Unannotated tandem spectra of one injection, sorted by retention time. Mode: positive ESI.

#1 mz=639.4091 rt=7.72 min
>60% | 639.407
<5% | 142.064, 186.094, 199.090, 214.114, 230.118, 243.113, 257.143, 271.149, 287.143, 331.166, 350.880, 368.885, 375.204, 391.196, 392.835, 396.986, 428.851, 430.847, 435.965, 446.858, 514.273, 542.739, 542.850, 551.981, 553.303, 554.300

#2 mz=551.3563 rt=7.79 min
>60% | 551.356
<5% | 125.054, 171.065, 186.088, 199.093, 200.103, 214.113, 215.092, 230.123, 240.929, 271.145, 275.103, 283.348, 303.142, 388.835, 391.786, 425.215, 460.988, 465.245, 466.245, 470.797, 479.265, 480.272, 486.818, 491.014, 505.135, 506.446, 549.354

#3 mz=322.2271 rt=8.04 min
>60% | 322.227
25-60% | 303.190
5-25% | 113.035, 131.007, 149.008, 217.127, 223.049, 223.929, 227.148, 252.920, 258.915, 267.164, 270.825, 277.065, 285.174, 286.062, 288.165, 290.897, 295.069, 308.238, 320.225

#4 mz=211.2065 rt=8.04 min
>60% | 131.001
25-60% | 149.013
5-25% | 97.989, 98.975, 118.935, 124.973, 125.137, 127.942, 133.977, 135.124, 140.960, 150.018, 151.144, 157.945, 166.949, 167.019, 168.956, 171.105, 175.956, 180.111, 182.105, 184.960, 186.946, 186.971, 189.114, 198.118, 199.123, 211.206

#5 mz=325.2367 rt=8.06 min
>60% | 325.235
5-25% | 95.090, 254.916, 268.165, 285.176, 285.274, 299.900, 300.907, 308.916, 322.732, 323.253
<5% | 121.123, 123.932, 126.033, 130.999, 186.932, 189.128, 193.001, 196.905, 227.062, 227.131, 237.074, 256.085, 260.923, 267.927, 287.065, 290.888, 292.036

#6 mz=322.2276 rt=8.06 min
>60% | 322.225
25-60% | 149.012, 246.870, 290.898, 299.907, 300.913, 303.183, 320.229
5-25% | 103.023, 131.005, 177.002, 198.115, 207.130, 233.943, 242.930, 267.159, 269.107, 278.083, 279.225, 283.694, 287.055, 304.182, 314.114

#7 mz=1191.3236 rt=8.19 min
>60% | 270.314
5-25% | 186.774, 271.319, 922.004, 923.030
<5% | 272.316, 922.980

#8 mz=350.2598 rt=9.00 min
>60% | 350.258
5-25% | 112.028, 131.000, 223.049, 231.143, 313.209, 331.214
<5% | 95.089, 103.023, 112.056, 112.990, 121.016, 121.034, 224.055, 233.144, 246.024, 288.006, 295.192, 296.201, 298.904, 314.207, 315.216, 320.902, 323.194, 325.813, 332.226, 337.748, 348.259

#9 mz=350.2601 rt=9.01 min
>60% | 350.257
5-25% | 112.027, 131.002, 223.047, 231.144, 295.192, 313.205, 331.212
<5% | 94.015, 103.024, 114.027, 121.035, 132.010, 149.012, 149.036, 167.022, 224.058, 232.143, 233.142, 241.054, 296.196, 302.098, 302.889, 314.206, 314.292, 330.742, 332.217, 348.251

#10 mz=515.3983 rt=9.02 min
>60% | 350.257
25-60% | 350.759
5-25% | 112.027, 223.048, 231.143, 313.206, 351.258, 387.239, 515.393
<5% | 121.033, 131.004, 232.146, 314.207, 331.216, 352.256, 388.246, 405.253

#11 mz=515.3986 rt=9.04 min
>60% | 112.028, 350.259
25-60% | 223.049, 231.143, 350.760
5-25% | 121.031, 131.000, 149.012, 295.197, 313.205, 331.213, 351.263, 351.776, 387.243, 388.248, 405.257, 515.395
<5% | 212.138, 232.147, 239.230, 241.145, 296.195, 313.275, 332.215, 352.245, 406.254, 415.232, 481.483

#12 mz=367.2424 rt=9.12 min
>60% | 350.258
25-60% | 350.759
5-25% | 112.031, 131.006, 149.009, 231.137, 239.130, 251.245, 295.197, 299.206, 313.204, 313.281, 331.213, 336.302, 345.286, 347.245, 352.160, 354.226, 359.262, 365.280, 367.244
<5% | 223.049, 332.219

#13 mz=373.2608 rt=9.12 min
>60% | 350.258, 350.760
25-60% | 351.259
5-25% | 112.028, 131.000, 223.047, 231.140, 295.196, 313.203, 314.209, 331.214, 351.759, 359.262
<5% | 149.012, 205.049, 240.149, 296.201, 317.666, 321.167, 332.216, 350.091, 350.414, 350.812, 352.253, 352.763, 356.776, 359.756, 360.283

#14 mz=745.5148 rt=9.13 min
>60% | 295.195, 313.206, 331.217
25-60% | 369.231, 415.237
5-25% | 296.199, 314.209, 332.221, 349.225, 387.242, 416.241, 433.247, 699.505, 700.510, 745.513
<5% | 131.000, 184.074, 297.202, 315.207, 333.217, 370.235, 388.243, 413.265, 534.372, 607.452, 625.468, 626.466, 701.506

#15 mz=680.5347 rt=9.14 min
>60% | 353.268
25-60% | 350.259, 515.398
5-25% | 231.144, 350.760, 354.270, 515.898, 516.400
<5% | 351.262, 516.898

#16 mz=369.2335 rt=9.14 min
>60% | 350.258
25-60% | 350.760
5-25% | 112.028, 131.002, 223.049, 295.194, 313.204, 331.215, 351.261, 359.263
<5% | 149.012, 231.142, 314.207, 332.220, 351.765, 352.255

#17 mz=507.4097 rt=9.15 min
>60% | 342.268
25-60% | 342.771, 343.268, 371.264
5-25% | 177.063, 194.997, 207.075, 208.068, 231.107, 239.241, 297.225, 313.272, 315.239, 331.225, 333.241, 343.772, 372.266, 373.259, 389.273, 391.270
<5% | 104.037, 123.119, 240.241, 295.194, 331.291, 350.264, 392.271, 505.342

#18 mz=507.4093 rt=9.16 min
>60% | 342.268
25-60% | 342.771, 371.264
5-25% | 207.071, 208.079, 223.157, 239.236, 313.209, 313.276, 331.283, 333.252, 342.221, 343.271, 343.766, 344.273, 372.264, 373.260, 389.284, 390.277, 391.268, 412.303, 433.242, 507.404
<5% | 123.116, 173.046, 224.151, 331.230, 350.258

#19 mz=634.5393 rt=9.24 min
>60% | 353.266
25-60% | 304.261
5-25% | 305.263, 354.269
<5% | 275.967, 355.269, 534.871, 546.700

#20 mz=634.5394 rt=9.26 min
>60% | 353.266
25-60% | 304.261
5-25% | 354.269
<5% | 271.113, 296.202, 305.259, 307.233, 313.196, 350.247, 355.275, 534.870, 585.735, 591.238

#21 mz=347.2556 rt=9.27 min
>60% | 231.142, 295.193, 313.206, 325.752, 331.216
25-60% | 112.027, 131.002, 203.132, 223.044, 296.200, 299.316, 306.863, 314.211, 315.235, 315.736, 325.235, 347.256
5-25% | 121.029, 150.021, 185.115, 197.919, 212.140, 240.081, 305.920, 322.126, 324.702, 333.750, 335.741

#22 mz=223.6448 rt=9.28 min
>60% | 131.003, 203.129, 212.134
25-60% | 149.012, 194.126
5-25% | 95.083, 98.976, 100.990, 112.991, 123.114, 134.945, 137.131, 162.111, 167.023, 171.120, 177.113, 180.120, 180.948, 185.120, 194.218, 198.133, 200.132, 203.241, 205.756, 205.970, 207.219, 221.146
<5% | 221.223

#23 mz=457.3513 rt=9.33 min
>60% | 313.205, 331.216, 415.240
25-60% | 295.198, 314.205, 457.349
5-25% | 112.990, 130.024, 130.997, 194.912, 203.920, 223.121, 290.913, 296.200, 313.255, 315.196, 321.018, 330.746, 332.218, 333.224, 352.795, 361.257, 370.864, 387.242, 396.326, 416.236, 429.010, 433.252

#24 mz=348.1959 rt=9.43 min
>60% | 348.195
25-60% | 219.174
5-25% | 112.994, 203.142, 204.146, 221.176, 294.871, 302.893, 306.728, 307.048, 307.265, 314.219, 317.143, 320.906, 335.149, 340.410
<5% | 220.179, 300.922, 318.144

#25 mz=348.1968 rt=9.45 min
>60% | 348.195
25-60% | 219.175, 335.154
5-25% | 175.032, 203.143, 220.176, 317.139
<5% | 110.105, 132.057, 161.095, 161.127, 163.112, 193.041, 217.042, 259.173, 261.105, 271.176, 279.092, 293.871, 299.895, 301.150, 302.912, 307.263, 318.142, 319.135, 326.216, 336.160, 337.139

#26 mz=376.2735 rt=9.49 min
>60% | 376.271
5-25% | 131.008, 158.070, 269.920, 291.812, 297.904, 311.199, 321.209, 322.213, 337.195, 339.229, 340.222, 342.275, 348.239, 348.700, 357.227, 366.264, 374.280

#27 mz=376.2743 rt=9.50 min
>60% | 376.273
25-60% | 339.228, 357.265
5-25% | 112.029, 131.001, 223.042, 304.901, 321.211, 324.394, 331.217, 339.091, 348.858, 372.948

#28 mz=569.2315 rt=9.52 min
>60% | 569.230
5-25% | 85.936, 129.056, 367.841, 416.831, 485.327, 551.815
<5% | 567.504

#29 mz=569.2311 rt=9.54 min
>60% | 569.229
5-25% | 451.174, 525.201
<5% | 320.206, 321.204, 364.829, 375.223, 433.060, 449.013, 468.212, 469.171, 471.168, 477.330, 484.791

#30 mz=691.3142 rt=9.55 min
>60% | 691.310
5-25% | 164.135, 184.073, 550.545, 607.394, 688.438
<5% | 185.074, 393.180, 552.537, 554.265

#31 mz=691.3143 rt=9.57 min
>60% | 691.313
5-25% | 184.073
<5% | 124.997, 350.855, 350.888, 379.275, 550.553, 552.531, 620.669, 626.755, 688.584, 689.125, 689.318, 689.495

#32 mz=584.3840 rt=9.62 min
>60% | 584.377
5-25% | 331.893, 366.339, 418.895, 437.249, 443.157, 532.092, 539.294, 581.876
<5% | 506.461, 522.782, 581.363

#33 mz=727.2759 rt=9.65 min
>60% | 659.286, 727.272
25-60% | 660.286
5-25% | 147.116, 184.070, 352.872, 367.279, 379.281, 380.282, 383.218, 384.221, 563.526, 621.275, 661.278, 662.309, 665.280, 665.757, 677.289, 685.436, 686.436, 688.699, 721.248, 725.526

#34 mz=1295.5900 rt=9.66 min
>60% | 659.286
25-60% | 660.289
5-25% | 661.293, 1295.578
<5% | 662.294, 977.421, 977.927

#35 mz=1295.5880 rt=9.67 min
>60% | 659.288
25-60% | 660.290
5-25% | 661.292, 1295.582
<5% | 662.295, 677.289, 977.417, 977.943, 978.440

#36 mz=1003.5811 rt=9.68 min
>60% | 659.285
25-60% | 660.291
5-25% | 367.281
<5% | 189.168, 368.281, 369.284, 659.780, 660.782, 661.296, 662.302, 675.256, 677.307, 685.429, 686.443, 691.305, 739.254, 740.260, 789.040, 828.408, 829.415, 1003.577

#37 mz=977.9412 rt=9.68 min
>60% | 659.286
25-60% | 660.290
5-25% | 339.288, 661.296, 975.581, 977.948
<5% | 336.250, 367.287, 637.303, 659.794, 662.289, 677.292, 701.313, 748.390, 753.016, 831.653, 974.486, 975.028, 975.409, 975.968

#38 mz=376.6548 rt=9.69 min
>60% | 147.116
25-60% | 156.137, 161.135, 365.149, 367.651, 376.653
5-25% | 91.058, 109.073, 112.028, 112.989, 119.083, 136.929, 136.968, 148.122, 198.894, 218.990, 235.964, 319.207, 347.117, 350.866, 352.316, 356.143, 357.264, 357.777, 362.365, 366.149, 368.145, 373.169

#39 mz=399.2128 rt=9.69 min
>60% | 399.209
25-60% | 147.116, 365.144, 367.652, 376.653
5-25% | 136.935, 148.121, 188.968, 189.163, 251.011, 299.229, 300.140, 300.233, 304.944, 317.238, 344.042, 356.137, 362.150, 366.149, 367.003, 368.153, 377.152, 377.658, 380.256, 385.004
<5% | 281.213, 305.026, 367.762

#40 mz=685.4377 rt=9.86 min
>60% | 685.437
5-25% | 339.296
<5% | 249.072, 313.212, 331.209, 354.259, 404.343, 413.852, 422.861, 427.275, 536.870, 641.403, 642.408

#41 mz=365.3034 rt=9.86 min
>60% | 365.301
5-25% | 188.972, 285.225, 294.727, 301.213, 302.744, 303.231, 312.938, 313.202, 313.846, 335.250, 363.285
<5% | 134.942, 295.199, 362.252

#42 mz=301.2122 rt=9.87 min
>60% | 301.212
5-25% | 240.245, 241.241, 248.936, 258.250, 259.259, 276.255

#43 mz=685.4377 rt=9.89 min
>60% | 685.436
5-25% | 642.405
<5% | 295.200, 302.218, 314.204, 331.202, 340.298, 382.292, 413.840, 414.341, 426.827, 432.725, 446.841, 478.199, 619.431, 640.716, 641.407, 643.056

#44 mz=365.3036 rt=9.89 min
>60% | 365.301
5-25% | 123.118, 184.069, 287.038, 294.230, 299.184, 300.886, 301.204, 305.250, 313.206, 323.229, 331.214, 334.261, 363.244, 363.278, 363.790

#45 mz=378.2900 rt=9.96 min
>60% | 378.290
5-25% | 112.027, 131.003, 223.049, 245.158, 323.230, 341.237, 359.246
<5% | 121.031, 149.009, 191.129, 224.056, 254.166, 285.222, 295.194, 313.201, 324.234, 331.214, 342.239, 344.093, 357.284, 358.891

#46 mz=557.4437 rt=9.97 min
>60% | 378.290, 378.790
25-60% | 112.028, 245.160, 557.442
5-25% | 131.003, 223.048, 323.224, 341.236, 359.247, 379.290, 379.792, 415.273
<5% | 121.033, 149.011, 247.155, 324.228, 360.255, 380.282, 380.786, 433.281

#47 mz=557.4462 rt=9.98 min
>60% | 378.289
25-60% | 245.159, 378.792
5-25% | 112.028, 223.049, 246.158, 341.236, 379.294, 557.442
<5% | 121.035, 131.002, 323.229, 359.250, 379.793, 380.282, 415.273, 416.279

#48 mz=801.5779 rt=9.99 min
>60% | 341.237, 443.268
25-60% | 323.226, 359.248, 444.274, 801.572
5-25% | 136.115, 184.070, 324.231, 342.242, 343.245, 360.253, 362.251, 367.248, 377.263, 385.284, 397.260, 405.131, 415.274, 416.281, 445.272, 461.282, 663.525, 755.570, 756.568
<5% | 341.176, 576.407, 757.563

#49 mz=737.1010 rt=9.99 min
>60% | 381.300
5-25% | 245.160, 378.290, 378.792, 382.302, 557.444, 557.945
<5% | 379.291, 558.447

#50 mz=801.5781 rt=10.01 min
>60% | 341.236, 443.268
25-60% | 323.226, 359.249, 444.270, 755.573, 801.572
5-25% | 177.005, 215.091, 319.249, 324.228, 341.298, 342.238, 360.248, 360.736, 381.309, 397.264, 398.268, 415.271, 443.808, 445.273, 461.286, 663.527, 756.578
<5% | 343.249, 377.258, 442.307, 664.546

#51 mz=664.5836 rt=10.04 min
>60% | 381.298
25-60% | 382.299
5-25% | 306.275, 307.280, 378.792, 383.306
<5% | 223.044, 316.055, 322.227, 378.288, 379.281, 381.214, 383.152, 384.138, 495.258, 496.283, 522.511, 602.322, 607.391, 661.380, 661.424, 661.522

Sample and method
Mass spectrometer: maXis
Study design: Subgingival and supragingival biofilms from adults with chronic periodontitis were sampled before and after a sodium hypochlorite or water rinse. Metabolite profiles were measured by LC-MS/MS and related to pocket depth and treatment over three visits.
Preparation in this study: Tooth scrapings extracted with 2:1:1 methanol-acetonitrile-water, sonicated, dried, redissolved in 80% methanol; UPLC Kinetex C18, maXis Q-TOF, positive ESI, m/z 50-2000, data-dependent MS/MS.
Method: C18 reversed-phase UPLC, maXis Q-TOF, positive ESI
Clinical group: chronic periodontitis
Time: month 3 (visit 3)
Study: Periodontitis
